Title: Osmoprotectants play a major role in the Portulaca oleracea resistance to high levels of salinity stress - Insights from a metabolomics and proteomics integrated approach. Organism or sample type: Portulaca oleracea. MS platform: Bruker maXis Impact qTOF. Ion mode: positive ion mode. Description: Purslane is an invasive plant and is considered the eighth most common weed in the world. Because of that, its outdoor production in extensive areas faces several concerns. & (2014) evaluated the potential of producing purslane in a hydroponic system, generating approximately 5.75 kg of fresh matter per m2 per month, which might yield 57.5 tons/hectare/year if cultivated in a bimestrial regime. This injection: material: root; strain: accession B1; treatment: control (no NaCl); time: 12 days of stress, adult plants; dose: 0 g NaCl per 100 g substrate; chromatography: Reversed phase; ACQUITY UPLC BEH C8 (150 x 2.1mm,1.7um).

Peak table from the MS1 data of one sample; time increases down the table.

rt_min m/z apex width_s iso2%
8.29 552.446 1.3e3 14 -
8.29 471.796 8.6e2 5 -
8.29 868.121 8.3e2 16 -
8.29 797.914 8.0e2 6 -
8.30 780.557 9.9e2 14 -
8.30 734.662 9.8e2 15 -
8.30 778.566 8.2e2 7 -
8.30 682.670 8.0e2 4 -
8.30 1071.264 7.1e2 7 -
8.30 362.865 7.0e2 3 -
8.31 598.431 1.0e3 5 -
8.31 549.406 9.6e2 16 -
8.31 495.831 9.0e2 5 -
8.31 838.595 8.2e2 7 -
8.32 433.332 9.7e2 4 -
8.32 700.507 9.2e2 3 -
8.32 1013.224 9.0e2 20 -
8.33 712.680 1.2e3 15 -
8.33 870.694 9.6e2 19 -
8.33 654.329 7.9e2 7 -
8.33 308.194 8.6e2 11 -
8.33 933.345 7.3e2 8 -
8.34 868.120 1.1e3 11 -
8.34 855.622 8.0e2 11 -
8.34 763.602 7.4e2 4 -
8.35 438.378 9.5e2 10 -
8.35 758.220 8.4e2 11 -
8.36 378.899 9.6e2 19 -
8.36 341.304 8.6e2 12 -
8.36 1042.245 8.6e2 3 -
8.36 984.707 7.3e2 8 -
8.38 913.665 9.8e2 6 -
8.38 984.204 1.1e3 20 -
8.38 388.254 1.1e3 19 -
8.38 354.286 1.1e3 6 -
8.40 360.322 9.9e2 12 -
8.40 526.430 9.1e2 13 -
8.40 874.967 8.0e2 9 -
8.40 700.509 7.7e2 5 -
8.41 758.883 9.7e2 73 -
8.42 751.536 7.8e2 12 -
8.42 719.854 7.5e2 6 -
8.43 430.912 1.1e3 40 -
8.43 816.926 8.4e2 15 -
8.43 1041.745 6.8e2 7 -
8.44 433.331 9.1e2 4 -
8.45 297.878 9.9e2 5 -
8.45 306.894 8.3e2 20 -
8.45 867.618 7.3e2 5 -
8.47 809.576 8.0e2 13 -
8.47 925.658 7.6e2 7 -
8.48 397.270 1.0e3 14 -
8.48 315.156 8.4e2 9 -
8.48 855.620 7.4e2 12 -
8.48 797.243 7.7e2 3 -
8.49 681.829 6.9e2 7 -
8.50 372.319 1.2e3 81 -
8.51 388.254 1.3e3 10 -
8.51 362.864 7.5e2 8 -
8.52 839.100 1.0e3 5 -
8.53 550.627 9.4e2 30 -
8.53 758.552 7.9e2 2 -
8.53 438.379 7.8e2 7 -
8.53 1041.745 9.6e2 8 -
8.53 324.152 8.3e2 13 -
8.54 984.705 6.7e2 5 -
8.55 468.390 9.4e2 25 -
8.55 661.812 8.5e2 4 -
8.55 894.313 7.8e2 6 -
8.56 299.872 7.2e2 5 -
8.56 300.931 6.8e2 5 -
8.57 700.842 1.1e3 24 -
8.57 778.231 7.9e2 12 -
8.58 693.493 7.3e2 7 -
8.58 832.238 7.0e2 10 -
8.58 855.287 6.8e2 5 -
8.58 983.702 1.1e3 34 -
8.58 763.604 7.2e2 5 -
8.58 868.118 7.0e2 3 -
8.59 926.162 1.1e3 11 -
8.59 1521.969 8.5e2 12 -
8.60 492.881 8.2e2 6 -
8.61 297.878 9.2e2 18 -
8.62 762.599 1.2e3 76 -
8.62 897.141 7.8e2 10 -
8.62 327.079 7.8e2 2 -
8.63 344.228 1.3e3 72 -
8.63 354.284 1.0e3 9 -
8.63 642.801 7.0e2 18 -
8.63 431.242 1.1e3 18 -
8.63 751.538 8.1e2 5 -
8.63 664.463 7.7e2 17 -
8.63 1012.725 7.4e2 4 -
8.64 797.578 1.1e3 21 -
8.64 874.968 9.2e2 7 -
8.64 868.121 9.2e2 6 -
8.64 522.597 8.2e2 5 -
8.65 720.191 1.1e3 2 -
8.66 308.194 1.0e3 20 -
8.66 438.379 1.0e3 8 -
8.66 461.363 8.7e2 16 -
8.66 359.314 8.1e2 3 -
8.66 739.202 7.4e2 7 -
8.67 867.619 8.2e2 16 -
8.67 777.896 8.0e2 5 -
8.67 933.344 7.8e2 4 -
8.68 661.813 7.0e2 10 -
8.68 780.555 1.3e3 7 -
8.68 433.331 7.1e2 5 -
8.70 836.271 1.1e3 25 -
8.70 817.261 7.8e2 3 -
8.70 720.521 6.8e2 3 -
8.71 509.848 8.9e2 6 -
8.71 719.854 8.0e2 18 -
8.72 549.405 1.0e3 22 -
8.73 458.264 8.2e2 23 -
8.73 700.507 9.2e2 8 -
8.74 816.926 8.0e2 12 -
8.74 722.514 7.8e2 18 -
8.75 377.325 9.4e2 10 -
8.75 1099.784 6.8e2 16 -
8.76 397.271 8.7e2 3 -
8.76 623.030 7.1e2 7 -
8.77 894.650 9.3e2 9 -
8.78 839.098 1.1e3 11 -
8.78 378.900 9.0e2 37 -
8.78 306.894 8.2e2 13 -
8.78 438.379 9.5e2 15 -
8.78 855.621 8.2e2 3 -
8.78 832.239 7.5e2 11 -
8.78 446.887 6.8e2 6 -
8.80 354.284 1.3e3 26 -
8.80 1042.244 1.1e3 17 -
8.80 491.835 1.0e3 7 -
8.80 1012.722 8.0e2 14 -
8.81 954.683 1.0e3 23 -
8.81 867.618 7.2e2 3 -
8.81 662.148 7.1e2 8 -
8.81 739.202 7.0e2 5 -
8.81 363.311 6.9e2 9 -
8.82 406.329 8.6e2 7 -
8.82 809.575 8.5e2 10 -
8.83 324.152 7.7e2 5 -
8.84 367.113 7.3e2 8 -
8.85 549.405 1.0e3 22 -
8.85 777.895 1.0e3 21 -
8.85 297.241 7.8e2 6 -
8.85 315.157 7.3e2 6 -
8.86 300.930 9.9e2 27 -
8.86 758.547 8.9e2 2 -
8.86 816.925 8.4e2 4 -
8.86 654.332 8.0e2 3 -
8.87 681.491 9.3e2 20 -
8.87 894.315 8.6e2 10 -
8.87 623.030 8.0e2 4 -
8.88 778.229 1.1e3 17 -
8.88 751.536 8.6e2 15 -
8.88 719.854 9.7e2 5 -
8.88 461.362 8.7e2 2 -
8.89 297.878 9.5e2 5 -
8.89 661.812 9.0e2 6 -
8.89 1070.764 8.7e2 5 -
8.89 360.323 8.0e2 5 -
8.90 371.228 9.8e2 16 -
8.90 925.661 7.7e2 10 -
8.90 758.219 6.9e2 7 -
8.91 952.690 6.8e2 4 -
8.92 797.579 1.2e3 17 -
8.92 341.304 8.4e2 7 -
8.92 809.575 8.2e2 6 -
8.93 431.240 9.1e2 14 -
8.93 835.938 8.2e2 6 -
8.93 526.430 7.7e2 4 -
8.93 362.864 7.0e2 5 -
8.93 391.338 9.2e2 2 -
8.94 470.331 1.2e3 14 -
8.94 345.136 9.5e2 4 -
8.94 664.466 8.2e2 3 -
8.95 926.161 8.3e2 8 -
8.96 473.828 1.2e3 64 -
8.96 397.271 9.6e2 10 -
8.97 468.388 1.0e3 20 -
8.97 722.513 7.9e2 11 -
8.98 486.306 1.0e3 52 -
8.98 868.120 9.9e2 10 -
8.99 436.277 1.1e3 13 -
9.00 453.783 1.3e3 5 -
9.00 719.854 7.3e2 8 -
9.01 983.698 1.1e3 14 -
9.01 353.267 1.1e3 52 -
9.01 752.034 9.5e2 7 -
9.02 308.193 9.2e2 15 -
9.02 700.844 9.0e2 3 -
9.02 654.330 8.1e2 4 -
9.02 816.588 7.4e2 7 -
9.03 739.536 9.1e2 33 -
9.03 855.619 9.0e2 17 -
9.03 797.913 6.8e2 6 -
9.03 838.598 1.0e3 42 -
9.03 720.189 8.5e2 13 -
9.05 297.878 1.3e3 16 -
9.05 549.405 8.5e2 7 -
9.05 984.203 8.4e2 20 -
9.05 758.551 7.2e2 3 -
9.06 299.872 8.0e2 7 -
9.07 336.928 1.1e3 6 -
9.07 868.119 9.4e2 7 -
9.07 430.849 7.6e2 10 -
9.08 438.378 8.8e2 9 -
9.08 360.322 6.8e2 9 -
9.09 913.662 7.8e2 6 -
9.10 473.828 1.0e3 8 -
9.10 700.507 9.4e2 7 -
9.11 867.617 9.3e2 16 -
9.11 719.854 7.3e2 8 -
9.12 758.549 1.1e3 6 -
9.12 816.926 7.8e2 8 -
9.13 461.362 8.6e2 11 -
9.13 896.639 7.1e2 8 -
9.13 312.987 6.8e2 5 -
9.14 345.131 1.2e3 7 -
9.14 315.155 7.1e2 6 -
9.15 430.911 1.1e3 35 -
9.16 300.930 1.2e3 13 -
9.16 324.151 1.0e3 18 -
9.16 780.556 7.6e2 11 -
9.16 952.689 7.1e2 4 -
9.17 926.163 9.5e2 8 -
9.17 1012.722 7.2e2 7 -
9.17 751.533 7.6e2 13 -
9.18 838.598 9.7e2 21 -
9.18 797.244 8.6e2 10 -
9.18 446.886 7.7e2 3 -
9.18 354.282 7.2e2 6 -
9.18 362.865 6.8e2 7 -
9.19 664.463 1.1e3 24 -
9.19 642.798 8.6e2 7 -
9.19 983.701 7.8e2 4 -
9.19 327.077 7.0e2 3 -
9.20 874.967 9.9e2 29 -
9.20 777.895 7.4e2 8 -
9.22 954.681 9.1e2 19 -
9.22 367.113 9.7e2 16 -
9.22 897.141 8.6e2 15 -
9.22 722.514 8.6e2 10 -
9.22 867.616 7.9e2 5 -
9.23 486.306 1.2e3 42 -
9.23 523.863 8.9e2 18 -
9.24 388.254 1.1e3 43 -
9.24 458.263 8.0e2 2 -
9.24 368.882 7.6e2 9 -
9.25 339.344 1.1e3 19 -
9.25 506.851 9.5e2 5 -
9.25 299.259 7.2e2 4 -
9.26 681.493 1.2e3 6 -
9.26 739.200 7.9e2 13 -
9.26 778.563 7.5e2 3 -
9.26 353.266 7.0e2 4 -
9.27 875.620 8.0e2 15 -
9.27 662.147 7.7e2 5 -
9.27 489.805 7.7e2 5 -
9.27 833.240 7.0e2 4 -
9.27 859.640 1.1e3 15 -
9.27 700.842 1.1e3 33 -
9.27 696.685 8.2e2 3 -
9.27 297.242 7.0e2 3 -
9.28 758.550 1.1e3 3 -
9.29 797.578 9.8e2 6 -
9.29 720.189 8.6e2 26 -
9.30 661.811 9.7e2 9 -
9.30 781.058 9.5e2 7 -
9.30 810.076 7.9e2 2 -
9.30 315.157 7.3e2 5 -
9.31 1099.785 6.9e2 3 -
9.32 473.828 8.5e2 7 -
9.32 438.379 7.6e2 10 -
9.32 816.925 1.0e3 24 -
9.32 752.035 8.1e2 4 -
9.32 983.704 7.6e2 14 -
9.32 327.077 7.3e2 3 -
9.32 959.963 7.3e2 4 -
9.33 523.862 7.6e2 11 -
9.33 406.328 7.2e2 8 -
9.34 482.404 9.5e2 75 -
9.34 896.639 9.3e2 32 -
9.35 836.271 9.1e2 12 -
9.35 868.120 7.5e2 10 -
9.36 461.362 1.0e3 16 -
9.36 353.266 6.9e2 9 -
9.37 300.895 1.2e3 117 -
9.37 549.405 1.1e3 25 -
9.37 324.152 9.6e2 14 -
9.37 778.231 9.1e2 22 -
9.37 299.257 7.2e2 4 -
9.38 313.273 7.3e2 6 -
9.38 458.265 7.2e2 4 -
9.39 316.869 8.4e2 9 -
9.39 360.322 7.9e2 17 -
9.39 315.156 7.6e2 3 -
9.41 874.966 9.2e2 12 -
9.41 1158.327 8.0e2 4 -
9.41 739.869 7.7e2 10 -
9.41 1071.267 6.9e2 8 -
9.42 984.204 9.2e2 22 -
9.42 406.330 8.0e2 10 -
9.42 719.853 9.1e2 14 -
9.42 758.220 8.7e2 7 -
9.42 340.258 7.1e2 4 -
9.42 933.006 7.0e2 5 -
9.43 839.098 1.1e3 19 -
9.43 670.611 1.0e3 12 -
9.43 867.619 8.4e2 10 -
9.44 855.620 1.0e3 9 -
9.44 897.140 9.8e2 5 -
9.44 913.662 8.4e2 6 -
9.45 378.900 1.1e3 12 -
9.45 362.865 7.4e2 3 -
9.46 797.579 1.1e3 9 -
9.46 306.893 1.1e3 6 -
9.46 739.536 1.0e3 46 -
9.46 315.155 7.9e2 7 -
9.46 751.536 7.2e2 4 -
9.46 522.596 6.9e2 7 -
9.47 926.162 1.0e3 17 -
9.48 836.606 7.2e2 5 -
9.50 984.705 6.7e2 4 -
9.51 299.873 8.6e2 8 -
9.51 758.550 7.6e2 9 -
9.52 436.277 1.3e3 26 -
9.52 312.987 8.0e2 5 -
9.52 339.344 1.0e3 27 -
9.52 777.894 7.1e2 8 -
9.53 367.113 1.0e3 15 -
9.53 664.463 8.6e2 11 -
9.54 739.201 1.0e3 8 -
9.54 397.270 8.6e2 10 -
9.55 855.617 8.0e2 3 -
9.56 306.894 1.0e3 15 -
9.56 438.378 8.8e2 9 -
9.56 354.282 8.7e2 6 -
9.57 1041.750 8.0e2 4 -
9.57 758.884 1.1e3 34 -
9.57 297.240 7.1e2 7 -
9.57 431.239 6.9e2 3 -
9.58 489.805 7.3e2 3 -
9.59 473.828 1.2e3 19 -
9.59 809.576 1.1e3 22 -
9.59 300.929 7.9e2 6 -
9.60 463.389 1.3e3 7 -
9.60 426.439 1.3e3 10 -
9.60 925.660 1.1e3 23 -
9.60 868.120 9.2e2 5 -
9.60 954.682 8.0e2 13 -
9.60 777.896 7.4e2 3 -
9.62 430.911 1.1e3 35 -
9.62 693.994 7.8e2 3 -
9.63 662.146 7.7e2 9 -
9.63 810.076 7.1e2 7 -
9.64 324.152 1.1e3 20 -
9.65 452.490 1.1e3 29 -
9.65 817.261 8.4e2 6 -
9.65 722.513 7.4e2 5 -
9.65 315.154 7.0e2 3 -
9.66 839.099 8.0e2 13 -
9.66 867.618 7.4e2 10 -
9.67 353.266 9.3e2 18 -
9.67 984.200 8.6e2 9 -
9.67 497.455 7.1e2 5 -
9.68 926.164 7.0e2 6 -
9.69 855.621 1.2e3 10 -
9.69 468.388 8.1e2 2 -
9.70 874.966 1.0e3 6 -
9.70 340.258 8.0e2 3 -
9.70 758.549 8.0e2 12 -
9.70 894.315 6.8e2 5 -
9.71 654.333 7.6e2 9 -
9.72 868.120 1.0e3 21 -
9.72 438.378 9.2e2 17 -
9.72 471.794 8.3e2 19 -
9.72 359.316 8.2e2 22 -
9.72 751.536 7.4e2 9 -
9.72 797.244 7.2e2 3 -
9.72 482.404 1.1e3 32 -
9.72 720.189 9.8e2 11 -
9.72 955.182 7.8e2 8 -
9.72 327.077 7.7e2 4 -
9.72 509.848 7.0e2 11 -
9.73 913.663 7.6e2 6 -
9.74 926.162 8.6e2 19 -
9.74 797.911 8.5e2 11 -
9.74 526.431 8.4e2 8 -
9.75 507.452 9.0e2 14 -
9.76 681.492 1.3e3 25 -
9.76 362.865 8.0e2 9 -
9.76 959.961 7.9e2 6 -
9.76 506.850 7.1e2 8 -
9.77 722.514 8.5e2 7 -
9.77 406.328 8.5e2 11 -
9.77 1012.721 7.6e2 10 -
9.78 455.312 7.3e2 6 -
